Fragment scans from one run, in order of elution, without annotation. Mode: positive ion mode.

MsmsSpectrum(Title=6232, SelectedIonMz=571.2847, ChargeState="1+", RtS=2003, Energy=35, peaks=[(188.099, 41), (204.972, 100), (331.093, 8), (349.052, 13), (367.045, 11), (553.071, 7)])

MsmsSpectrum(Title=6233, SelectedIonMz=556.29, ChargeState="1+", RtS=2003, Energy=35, peaks=[(205.017, 29), (206.002, 50), (390.292, 22), (447.660, 20), (538.293, 100)])

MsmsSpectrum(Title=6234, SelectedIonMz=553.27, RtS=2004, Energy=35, peaks=[(188.205, 45), (204.972, 100), (391.196, 17), (402.869, 20), (446.285, 17), (463.232, 15), (481.028, 15), (517.708, 17), (526.136, 14), (535.205, 64)])

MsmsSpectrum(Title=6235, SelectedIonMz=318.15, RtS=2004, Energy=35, peaks=[(180.001, 6), (186.990, 10), (204.966, 50), (229.008, 18), (246.987, 52), (265.076, 58), (272.135, 5), (274.097, 6), (300.292, 24), (301.023, 100)])

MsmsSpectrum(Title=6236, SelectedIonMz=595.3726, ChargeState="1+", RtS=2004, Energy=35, peaks=[(205.065, 64), (268.725, 20), (414.959, 20), (433.434, 26), (513.906, 78), (559.251, 26), (560.426, 35), (577.375, 100), (582.730, 38), (583.710, 40)])

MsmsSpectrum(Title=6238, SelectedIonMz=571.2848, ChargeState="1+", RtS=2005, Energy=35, peaks=[(188.130, 40), (204.998, 100), (331.233, 7), (349.092, 9), (367.036, 6), (553.220, 7)])

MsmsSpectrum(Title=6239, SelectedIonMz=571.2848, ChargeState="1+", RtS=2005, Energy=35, peaks=[(188.085, 48), (189.045, 17), (204.934, 100), (206.103, 61), (332.231, 11), (348.864, 7), (350.081, 6), (446.266, 8), (554.089, 38), (555.484, 8)])

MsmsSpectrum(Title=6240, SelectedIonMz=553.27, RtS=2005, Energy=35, peaks=[(188.220, 23), (205.028, 100), (262.064, 13), (330.322, 14), (389.196, 13), (395.786, 13), (493.044, 12), (534.959, 57), (535.698, 13), (543.758, 19)])

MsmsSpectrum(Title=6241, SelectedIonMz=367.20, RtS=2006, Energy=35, peaks=[(187.192, 12), (204.924, 82), (247.127, 36), (260.975, 8), (271.018, 8), (272.243, 8), (276.226, 9), (296.183, 8), (331.028, 16), (349.173, 100)])

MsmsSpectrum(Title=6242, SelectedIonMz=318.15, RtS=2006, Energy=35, peaks=[(180.051, 8), (187.036, 8), (204.997, 57), (229.142, 23), (246.999, 43), (265.020, 85), (274.121, 4), (300.235, 34), (301.010, 100), (309.177, 4)])

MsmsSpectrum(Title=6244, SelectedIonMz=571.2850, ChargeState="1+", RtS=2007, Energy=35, peaks=[(186.787, 7), (188.014, 35), (189.022, 24), (205.042, 100), (205.944, 34), (331.111, 17), (349.238, 24), (349.952, 9), (368.143, 11), (554.337, 40)])

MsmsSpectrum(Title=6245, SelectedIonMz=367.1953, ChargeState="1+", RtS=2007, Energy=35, peaks=[(205.093, 16), (229.095, 29), (247.145, 68), (254.186, 16), (271.115, 21), (276.091, 17), (296.271, 12), (331.264, 38), (349.190, 100), (350.311, 30)])

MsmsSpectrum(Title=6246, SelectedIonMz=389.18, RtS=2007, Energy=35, peaks=[(205.253, 7), (227.203, 75), (281.271, 16), (299.157, 100), (329.218, 25), (341.222, 10), (353.213, 8), (371.161, 92), (372.403, 6), (379.978, 9)])

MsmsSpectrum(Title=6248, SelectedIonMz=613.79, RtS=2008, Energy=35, peaks=[(189.049, 15), (247.095, 20), (433.315, 22), (451.296, 35), (552.576, 15), (572.764, 16), (578.140, 18), (595.263, 100), (596.277, 68), (602.806, 28)])

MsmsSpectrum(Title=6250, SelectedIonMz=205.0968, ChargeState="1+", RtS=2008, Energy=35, peaks=[(188.029, 100)])

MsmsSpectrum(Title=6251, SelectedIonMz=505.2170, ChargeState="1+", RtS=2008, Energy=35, peaks=[(188.065, 26), (205.078, 100), (343.322, 5), (354.769, 5), (421.209, 7), (469.210, 5), (472.801, 6), (486.702, 9), (487.328, 43), (495.883, 8)])

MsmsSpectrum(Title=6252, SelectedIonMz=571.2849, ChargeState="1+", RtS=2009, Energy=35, peaks=[(188.162, 57), (189.067, 41), (204.961, 100), (206.052, 76), (331.035, 13), (350.108, 16), (536.172, 18), (543.573, 17), (554.234, 40), (555.347, 12)])

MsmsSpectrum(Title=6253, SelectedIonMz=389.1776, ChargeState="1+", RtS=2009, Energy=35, peaks=[(209.162, 7), (227.076, 96), (281.101, 6), (299.236, 100), (300.221, 7), (329.227, 37), (353.110, 6), (370.336, 10), (371.251, 68), (379.752, 12)])

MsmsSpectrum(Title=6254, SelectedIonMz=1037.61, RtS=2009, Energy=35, peaks=[(998.793, 13), (1001.592, 16), (1010.545, 16), (1011.505, 32), (1014.386, 46), (1016.802, 42), (1019.559, 76), (1020.842, 22), (1022.543, 100), (1025.450, 14)])

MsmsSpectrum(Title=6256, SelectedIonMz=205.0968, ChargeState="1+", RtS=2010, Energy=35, peaks=[(188.044, 100)])

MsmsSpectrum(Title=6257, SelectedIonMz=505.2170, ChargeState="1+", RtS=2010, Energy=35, peaks=[(146.060, 14), (187.989, 36), (205.161, 100), (324.728, 11), (343.103, 24), (415.223, 9), (477.531, 16), (486.720, 48), (487.397, 62), (490.421, 8)])

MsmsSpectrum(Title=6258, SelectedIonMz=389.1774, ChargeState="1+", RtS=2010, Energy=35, peaks=[(227.095, 100), (228.169, 11), (269.152, 15), (299.201, 73), (300.195, 11), (329.227, 28), (353.369, 8), (370.683, 9), (371.335, 45)])

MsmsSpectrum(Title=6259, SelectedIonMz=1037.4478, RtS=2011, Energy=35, peaks=[(1001.710, 31), (1004.316, 32), (1007.535, 33), (1009.109, 22), (1011.410, 38), (1016.336, 23), (1019.578, 100), (1020.719, 47), (1022.642, 63), (1023.272, 19)])

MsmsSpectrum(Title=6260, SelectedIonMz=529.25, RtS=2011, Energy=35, peaks=[(259.313, 23), (349.286, 34), (367.215, 32), (447.909, 30), (487.177, 26), (493.515, 37), (498.996, 25), (510.832, 79), (511.459, 100), (520.238, 23)])

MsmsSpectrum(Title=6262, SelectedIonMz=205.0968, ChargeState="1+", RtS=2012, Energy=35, peaks=[(188.087, 100)])

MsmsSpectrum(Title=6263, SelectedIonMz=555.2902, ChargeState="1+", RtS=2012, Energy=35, peaks=[(188.029, 45), (205.002, 100), (354.886, 4), (393.271, 6), (409.259, 9), (523.362, 4), (537.004, 42), (538.445, 4), (546.065, 4), (546.761, 4)])

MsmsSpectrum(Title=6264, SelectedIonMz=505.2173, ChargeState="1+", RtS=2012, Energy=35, peaks=[(187.958, 10), (205.030, 34), (343.247, 16), (421.293, 9), (451.202, 10), (454.254, 15), (468.969, 27), (478.038, 12), (487.181, 100), (495.973, 26)])

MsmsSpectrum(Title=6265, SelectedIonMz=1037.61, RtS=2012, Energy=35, peaks=[(998.587, 17), (1001.441, 24), (1011.673, 28), (1012.779, 18), (1014.251, 54), (1016.515, 31), (1017.691, 19), (1019.614, 79), (1020.568, 39), (1022.625, 100)])

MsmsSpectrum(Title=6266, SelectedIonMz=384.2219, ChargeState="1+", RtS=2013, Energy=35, peaks=[(187.073, 33), (204.844, 100), (325.146, 3), (331.188, 3), (348.329, 9), (349.053, 15), (358.995, 7), (367.284, 19)])

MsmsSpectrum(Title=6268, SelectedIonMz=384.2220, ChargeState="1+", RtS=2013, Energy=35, peaks=[(187.122, 33), (204.822, 100), (294.142, 4), (349.176, 35), (367.118, 34), (374.664, 17)])

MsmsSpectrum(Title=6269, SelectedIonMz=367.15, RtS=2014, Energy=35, peaks=[(205.010, 17), (229.177, 66), (230.107, 11), (247.050, 100), (271.062, 28), (276.093, 29), (313.250, 13), (331.143, 33), (349.231, 67), (350.205, 35)])

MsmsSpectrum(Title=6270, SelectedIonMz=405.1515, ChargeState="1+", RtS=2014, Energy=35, peaks=[(211.184, 9), (243.184, 33), (258.180, 12), (315.088, 25), (328.971, 38), (343.654, 13), (345.051, 14), (385.148, 100), (386.324, 23), (387.354, 83)])

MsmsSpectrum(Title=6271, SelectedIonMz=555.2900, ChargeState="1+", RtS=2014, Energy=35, peaks=[(188.077, 28), (205.055, 100), (410.269, 11), (452.165, 5), (473.442, 12), (481.902, 13), (513.043, 9), (532.367, 4), (537.198, 65), (543.144, 16)])

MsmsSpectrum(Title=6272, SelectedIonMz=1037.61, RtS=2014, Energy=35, peaks=[(1001.547, 29), (1004.722, 45), (1007.667, 38), (1014.883, 36), (1015.907, 42), (1016.678, 40), (1017.522, 38), (1019.625, 100), (1020.677, 91), (1022.513, 81)])

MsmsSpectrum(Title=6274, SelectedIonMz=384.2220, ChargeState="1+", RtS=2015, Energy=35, peaks=[(169.144, 6), (187.115, 50), (204.249, 19), (204.924, 100), (216.088, 4), (331.154, 5), (349.131, 30), (366.069, 52), (366.935, 87), (374.892, 11)])

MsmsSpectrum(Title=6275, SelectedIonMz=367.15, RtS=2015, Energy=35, peaks=[(205.153, 14), (229.103, 61), (230.097, 14), (247.037, 100), (271.117, 33), (276.118, 25), (331.102, 45), (348.103, 13), (349.176, 75), (350.283, 35)])

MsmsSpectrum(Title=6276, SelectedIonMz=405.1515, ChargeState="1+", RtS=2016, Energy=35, peaks=[(243.079, 24), (309.189, 17), (311.929, 17), (315.316, 15), (368.747, 19), (379.667, 28), (384.996, 100), (385.851, 28), (387.165, 66), (395.823, 50)])

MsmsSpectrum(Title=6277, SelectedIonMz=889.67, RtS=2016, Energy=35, peaks=[(863.998, 20), (866.165, 32), (867.529, 27), (869.252, 30), (869.862, 18), (871.684, 51), (872.556, 21), (874.153, 100), (875.037, 53), (876.769, 49)])

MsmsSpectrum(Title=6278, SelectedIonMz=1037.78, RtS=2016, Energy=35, peaks=[(1001.664, 28), (1004.534, 26), (1011.618, 16), (1013.820, 25), (1014.741, 47), (1016.589, 30), (1017.518, 25), (1019.648, 74), (1020.684, 34), (1022.647, 100)])

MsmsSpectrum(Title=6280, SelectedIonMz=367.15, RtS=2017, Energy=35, peaks=[(204.951, 23), (229.088, 68), (247.124, 100), (254.164, 10), (271.130, 35), (276.065, 25), (313.115, 19), (331.235, 55), (349.174, 86), (350.176, 25)])

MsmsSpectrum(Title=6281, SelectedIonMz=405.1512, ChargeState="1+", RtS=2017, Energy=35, peaks=[(271.327, 9), (290.240, 6), (314.349, 10), (315.210, 13), (316.293, 9), (369.266, 6), (378.783, 6), (385.106, 100), (387.071, 70), (396.064, 13)])

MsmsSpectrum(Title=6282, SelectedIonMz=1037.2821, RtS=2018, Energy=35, peaks=[(1004.705, 27), (1008.773, 16), (1010.827, 17), (1014.841, 48), (1016.746, 17), (1017.679, 29), (1019.737, 99), (1020.752, 20), (1022.675, 100), (1025.700, 25)])

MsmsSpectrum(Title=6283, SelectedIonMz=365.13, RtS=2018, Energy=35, peaks=[(229.121, 4), (247.141, 13), (274.298, 4), (329.107, 20), (347.163, 100)])

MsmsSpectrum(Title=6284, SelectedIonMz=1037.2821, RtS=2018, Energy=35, peaks=[(992.807, 18), (1006.081, 15), (1007.535, 26), (1013.356, 15), (1014.803, 52), (1016.161, 22), (1016.901, 40), (1019.704, 65), (1020.610, 39), (1022.556, 100)])

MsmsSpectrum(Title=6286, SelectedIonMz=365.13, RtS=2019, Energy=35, peaks=[(229.155, 3), (247.036, 14), (329.195, 26), (347.136, 100)])

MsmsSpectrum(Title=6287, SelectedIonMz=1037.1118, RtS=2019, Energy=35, peaks=[(1001.709, 19), (1007.544, 23), (1008.768, 20), (1011.705, 23), (1014.905, 26), (1016.735, 25), (1017.932, 24), (1019.649, 78), (1020.741, 23), (1022.698, 100)])

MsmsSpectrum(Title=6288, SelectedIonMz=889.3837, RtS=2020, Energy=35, peaks=[(856.279, 10), (864.739, 11), (867.209, 17), (869.164, 11), (869.838, 18), (871.629, 29), (872.502, 32), (874.150, 100), (875.061, 20), (876.689, 64)])

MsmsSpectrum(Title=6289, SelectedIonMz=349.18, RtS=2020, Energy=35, peaks=[(169.072, 7), (186.975, 19), (209.991, 19), (258.051, 11), (276.165, 9), (285.148, 3), (303.113, 4), (313.195, 4), (331.186, 100), (340.298, 7)])

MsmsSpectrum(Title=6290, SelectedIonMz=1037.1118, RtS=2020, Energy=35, peaks=[(947.071, 19), (998.565, 25), (1001.750, 45), (1007.639, 45), (1014.478, 67), (1016.520, 62), (1017.688, 20), (1019.497, 65), (1020.517, 83), (1022.451, 100)])

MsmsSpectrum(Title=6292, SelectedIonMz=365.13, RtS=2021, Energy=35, peaks=[(247.122, 11), (292.226, 4), (329.143, 23), (347.139, 100)])

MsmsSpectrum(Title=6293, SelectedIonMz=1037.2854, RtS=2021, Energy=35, peaks=[(998.561, 14), (1001.568, 29), (1005.484, 15), (1011.622, 32), (1014.321, 30), (1016.559, 36), (1017.557, 21), (1019.489, 81), (1020.650, 20), (1022.384, 100)])

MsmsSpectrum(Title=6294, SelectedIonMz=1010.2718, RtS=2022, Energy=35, peaks=[(980.753, 25), (983.764, 42), (984.644, 24), (987.730, 75), (989.805, 29), (992.397, 63), (993.563, 61), (995.616, 100), (996.561, 83), (998.728, 44)])

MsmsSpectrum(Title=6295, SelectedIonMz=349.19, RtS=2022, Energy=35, peaks=[(169.026, 10), (187.056, 30), (210.151, 22), (258.052, 11), (276.120, 13), (285.219, 7), (313.083, 6), (331.205, 100), (332.125, 9), (340.081, 5)])

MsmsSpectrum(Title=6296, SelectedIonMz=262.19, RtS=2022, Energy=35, peaks=[(149.133, 7), (151.126, 17), (175.165, 11), (177.145, 9), (189.168, 16), (190.104, 75), (191.162, 8), (217.152, 100), (218.198, 8), (244.120, 15)])

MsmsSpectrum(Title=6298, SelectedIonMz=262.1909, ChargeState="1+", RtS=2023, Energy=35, peaks=[(149.005, 9), (151.059, 35), (175.097, 8), (176.230, 11), (177.079, 12), (190.170, 89), (217.218, 100), (218.215, 8), (234.210, 13), (244.212, 26)])

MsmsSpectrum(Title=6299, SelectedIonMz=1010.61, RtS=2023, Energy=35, peaks=[(971.464, 15), (974.510, 66), (987.779, 46), (990.732, 22), (992.055, 22), (992.826, 27), (993.696, 33), (995.643, 100), (996.673, 35), (998.735, 30)])

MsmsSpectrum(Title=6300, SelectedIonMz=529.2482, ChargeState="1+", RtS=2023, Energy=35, peaks=[(367.167, 16), (368.105, 28), (378.210, 10), (422.113, 10), (469.496, 11), (475.926, 16), (493.941, 13), (503.264, 14), (512.122, 100), (520.873, 15)])

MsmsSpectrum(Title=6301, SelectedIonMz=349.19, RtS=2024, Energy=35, peaks=[(168.995, 11), (186.999, 27), (210.042, 21), (258.137, 10), (276.220, 10), (285.180, 5), (331.199, 100), (332.103, 4), (339.953, 5)])

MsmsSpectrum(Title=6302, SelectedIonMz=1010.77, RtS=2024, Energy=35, peaks=[(971.560, 16), (974.834, 17), (980.597, 23), (983.406, 36), (987.665, 47), (989.977, 36), (992.638, 100), (995.622, 78), (996.607, 51), (998.643, 94)])

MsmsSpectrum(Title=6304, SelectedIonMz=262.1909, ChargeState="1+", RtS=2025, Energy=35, peaks=[(151.130, 23), (175.119, 8), (176.189, 13), (177.203, 13), (190.093, 83), (191.154, 10), (217.185, 100), (218.090, 7), (234.268, 8), (244.175, 16)])

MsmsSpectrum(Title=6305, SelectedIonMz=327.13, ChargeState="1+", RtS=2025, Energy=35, peaks=[(201.061, 100)])

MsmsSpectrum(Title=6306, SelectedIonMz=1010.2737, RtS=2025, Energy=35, peaks=[(974.553, 53), (976.349, 17), (978.543, 20), (981.019, 29), (987.555, 33), (988.295, 21), (992.710, 40), (995.660, 100), (996.734, 39), (998.740, 61)])

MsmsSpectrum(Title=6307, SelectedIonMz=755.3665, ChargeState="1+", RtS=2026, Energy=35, peaks=[(421.125, 8), (431.475, 9), (504.318, 16), (572.061, 10), (593.283, 27), (653.139, 8), (714.527, 9), (719.417, 10), (737.196, 100), (738.031, 10)])

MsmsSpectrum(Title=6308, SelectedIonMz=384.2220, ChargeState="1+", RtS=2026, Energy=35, peaks=[(188.112, 9), (204.954, 8), (205.820, 15), (259.042, 11), (276.972, 29), (294.925, 95), (324.998, 64), (348.991, 51), (367.032, 100), (368.058, 35)])

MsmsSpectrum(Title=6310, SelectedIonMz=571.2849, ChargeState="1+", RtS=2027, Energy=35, peaks=[(188.094, 33), (205.062, 100), (390.983, 9), (409.341, 5), (553.256, 17)])

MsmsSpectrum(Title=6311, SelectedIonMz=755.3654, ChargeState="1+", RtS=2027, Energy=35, peaks=[(389.343, 28), (478.113, 22), (552.085, 20), (593.455, 21), (660.184, 17), (674.240, 41), (719.365, 35), (721.682, 33), (737.112, 100), (737.732, 35)])

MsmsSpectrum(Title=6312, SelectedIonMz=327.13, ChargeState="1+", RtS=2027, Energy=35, peaks=[(201.060, 100)])

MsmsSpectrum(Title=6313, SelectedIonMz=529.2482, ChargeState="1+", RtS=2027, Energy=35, peaks=[(367.263, 9), (368.083, 32), (410.276, 16), (449.087, 14), (494.301, 20), (501.676, 10), (502.708, 11), (511.623, 9), (512.347, 100), (513.403, 14)])

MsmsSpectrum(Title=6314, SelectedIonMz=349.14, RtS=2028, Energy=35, peaks=[(169.095, 8), (187.043, 22), (210.038, 21), (257.974, 6), (276.093, 14), (285.258, 3), (312.959, 4), (331.175, 100), (340.248, 4)])

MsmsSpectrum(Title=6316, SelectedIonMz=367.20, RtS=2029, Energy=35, peaks=[(205.061, 22), (229.060, 50), (230.143, 9), (247.054, 100), (271.134, 28), (276.070, 24), (313.153, 17), (331.223, 34), (349.134, 70), (350.249, 30)])

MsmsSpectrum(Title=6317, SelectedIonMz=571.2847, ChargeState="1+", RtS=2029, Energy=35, peaks=[(188.086, 41), (205.091, 100), (409.371, 4), (444.065, 3), (481.444, 3), (535.457, 3), (553.352, 20)])

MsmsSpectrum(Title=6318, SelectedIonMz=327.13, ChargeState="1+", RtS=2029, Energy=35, peaks=[(201.059, 100)])

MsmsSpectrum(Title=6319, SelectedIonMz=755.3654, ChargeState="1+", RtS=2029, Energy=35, peaks=[(426.295, 12), (594.647, 30), (659.911, 23), (671.296, 19), (681.432, 45), (728.737, 7), (735.857, 98), (737.481, 100), (738.706, 10), (746.451, 15)])

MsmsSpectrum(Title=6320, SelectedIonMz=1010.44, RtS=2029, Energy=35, peaks=[(974.597, 39), (978.519, 34), (980.455, 33), (983.414, 28), (984.599, 26), (987.696, 68), (992.624, 91), (995.508, 100), (996.569, 69), (998.569, 96)])

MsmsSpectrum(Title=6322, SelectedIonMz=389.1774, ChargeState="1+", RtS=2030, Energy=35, peaks=[(227.176, 100), (269.222, 4), (299.212, 26), (329.290, 13), (371.299, 14)])

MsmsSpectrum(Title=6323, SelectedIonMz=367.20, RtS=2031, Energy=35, peaks=[(205.004, 18), (229.081, 59), (230.090, 12), (247.189, 100), (271.173, 32), (276.314, 22), (313.209, 15), (331.121, 37), (349.108, 71), (350.257, 33)])

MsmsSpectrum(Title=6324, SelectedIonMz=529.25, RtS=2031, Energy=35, peaks=[(187.041, 20), (321.255, 14), (367.176, 57), (382.122, 38), (403.074, 20), (447.937, 16), (484.743, 17), (494.276, 49), (511.257, 100), (520.447, 47)])

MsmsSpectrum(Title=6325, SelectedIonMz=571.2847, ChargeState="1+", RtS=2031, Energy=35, peaks=[(188.177, 15), (204.974, 100), (355.343, 8), (439.232, 5), (498.312, 5), (540.889, 4), (550.318, 5), (552.888, 10), (553.674, 8), (554.304, 4)])

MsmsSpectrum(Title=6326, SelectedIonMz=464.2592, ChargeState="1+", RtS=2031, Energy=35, peaks=[(284.167, 5), (302.164, 6), (303.342, 4), (380.215, 78), (392.262, 3), (410.194, 27), (428.285, 4), (446.183, 100), (447.223, 7)])

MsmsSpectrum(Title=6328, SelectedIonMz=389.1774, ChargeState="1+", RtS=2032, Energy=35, peaks=[(227.073, 100), (299.143, 28), (329.252, 15), (371.334, 12)])

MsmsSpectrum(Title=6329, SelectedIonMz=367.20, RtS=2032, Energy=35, peaks=[(205.004, 19), (229.086, 53), (247.112, 100), (271.138, 33), (276.066, 19), (296.102, 12), (313.208, 11), (331.167, 38), (349.166, 66), (350.234, 26)])

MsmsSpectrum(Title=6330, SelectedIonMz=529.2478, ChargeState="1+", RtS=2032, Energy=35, peaks=[(347.266, 38), (366.703, 9), (367.434, 23), (439.258, 11), (475.210, 11), (485.461, 12), (493.259, 32), (510.495, 21), (511.339, 100), (512.309, 13)])

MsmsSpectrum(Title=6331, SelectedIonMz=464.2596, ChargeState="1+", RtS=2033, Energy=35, peaks=[(284.237, 8), (302.073, 4), (303.181, 5), (338.277, 5), (380.174, 100), (392.344, 8), (410.269, 36), (428.252, 6), (446.113, 97), (447.201, 11)])

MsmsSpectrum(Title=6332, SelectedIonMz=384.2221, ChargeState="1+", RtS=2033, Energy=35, peaks=[(205.905, 11), (258.956, 9), (276.871, 39), (294.970, 100), (325.081, 71), (349.053, 29), (349.981, 9), (367.068, 99), (367.933, 31), (375.740, 14)])

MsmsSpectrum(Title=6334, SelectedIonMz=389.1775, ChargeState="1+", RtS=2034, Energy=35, peaks=[(227.107, 100), (269.056, 4), (299.163, 35), (329.274, 15), (371.220, 18)])

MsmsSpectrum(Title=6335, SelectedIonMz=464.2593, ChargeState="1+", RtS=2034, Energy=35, peaks=[(283.222, 3), (285.220, 4), (329.152, 5), (380.319, 97), (392.272, 7), (410.297, 30), (428.121, 8), (446.160, 100), (447.274, 17)])

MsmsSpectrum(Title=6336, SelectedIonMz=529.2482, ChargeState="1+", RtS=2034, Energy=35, peaks=[(349.191, 21), (367.367, 67), (430.449, 27), (465.078, 35), (492.537, 42), (510.802, 50), (511.470, 100), (512.425, 61), (515.439, 42), (519.913, 39)])

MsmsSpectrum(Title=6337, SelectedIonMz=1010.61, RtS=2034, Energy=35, peaks=[(974.656, 21), (983.416, 41), (987.663, 26), (989.971, 28), (990.666, 19), (992.683, 46), (993.599, 27), (995.544, 100), (996.602, 34), (998.679, 44)])

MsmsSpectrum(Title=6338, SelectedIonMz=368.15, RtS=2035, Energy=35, peaks=[(229.123, 18), (230.079, 60), (247.103, 51), (248.179, 92), (272.119, 33), (277.201, 17), (302.250, 19), (332.221, 60), (350.163, 100), (351.218, 50)])

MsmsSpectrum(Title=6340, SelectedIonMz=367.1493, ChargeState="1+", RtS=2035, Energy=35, peaks=[(229.142, 21), (230.067, 64), (247.048, 37), (248.150, 100), (272.181, 30), (277.125, 23), (314.177, 17), (332.225, 35), (350.131, 82), (351.271, 41)])

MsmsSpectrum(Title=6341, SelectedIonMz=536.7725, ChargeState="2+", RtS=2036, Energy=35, peaks=[(356.210, 5), (374.299, 4), (485.821, 5), (494.853, 42), (500.993, 10), (509.805, 100), (518.177, 8), (518.847, 31), (527.628, 11), (683.501, 6)])

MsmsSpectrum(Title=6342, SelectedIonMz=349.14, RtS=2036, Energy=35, peaks=[(169.047, 3), (186.965, 6), (210.033, 10), (276.195, 7), (331.140, 100), (340.235, 5)])

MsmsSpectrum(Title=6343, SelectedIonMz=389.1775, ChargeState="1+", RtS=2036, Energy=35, peaks=[(227.063, 100), (228.173, 38), (269.251, 4), (270.186, 3), (299.224, 57), (300.184, 15), (329.259, 23), (330.269, 14), (371.274, 15), (372.204, 22)])

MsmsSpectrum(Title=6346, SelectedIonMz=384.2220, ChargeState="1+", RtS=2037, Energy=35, peaks=[(187.094, 27), (204.822, 60), (252.079, 5), (294.071, 3), (331.058, 7), (348.954, 45), (366.318, 47), (367.002, 100), (374.941, 7)])

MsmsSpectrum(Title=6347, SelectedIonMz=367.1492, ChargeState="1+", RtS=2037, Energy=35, peaks=[(229.202, 25), (230.099, 54), (247.073, 27), (248.131, 100), (272.104, 41), (277.342, 14), (314.233, 21), (332.151, 49), (350.169, 79), (351.291, 37)])

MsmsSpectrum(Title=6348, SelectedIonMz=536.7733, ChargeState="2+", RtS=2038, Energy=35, peaks=[(356.398, 8), (455.764, 3), (459.187, 4), (485.736, 4), (494.898, 64), (500.865, 23), (509.869, 100), (518.794, 42), (527.653, 14), (1000.412, 4)])

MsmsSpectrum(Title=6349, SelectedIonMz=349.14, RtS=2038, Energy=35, peaks=[(187.107, 6), (210.072, 10), (258.122, 4), (276.048, 7), (331.182, 100), (340.272, 5)])

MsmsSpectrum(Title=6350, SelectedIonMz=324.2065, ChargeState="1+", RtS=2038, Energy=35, peaks=[(268.248, 100), (306.143, 6)])

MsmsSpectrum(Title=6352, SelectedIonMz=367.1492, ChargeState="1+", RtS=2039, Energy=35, peaks=[(205.091, 15), (229.083, 56), (230.068, 12), (247.089, 100), (271.059, 34), (276.151, 22), (313.139, 13), (331.177, 33), (349.185, 52), (350.210, 28)])

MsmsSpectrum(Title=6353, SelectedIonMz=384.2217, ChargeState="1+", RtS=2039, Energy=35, peaks=[(158.854, 12), (187.132, 36), (204.828, 96), (238.148, 11), (331.119, 25), (349.012, 100), (354.261, 28), (364.327, 32), (367.312, 35), (372.685, 32)])

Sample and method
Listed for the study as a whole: food metagenome, blank sample
Acquired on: LTQ-FT (Thermo Fisher Scientific)
This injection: food: Honey; organism: food metagenome
Project: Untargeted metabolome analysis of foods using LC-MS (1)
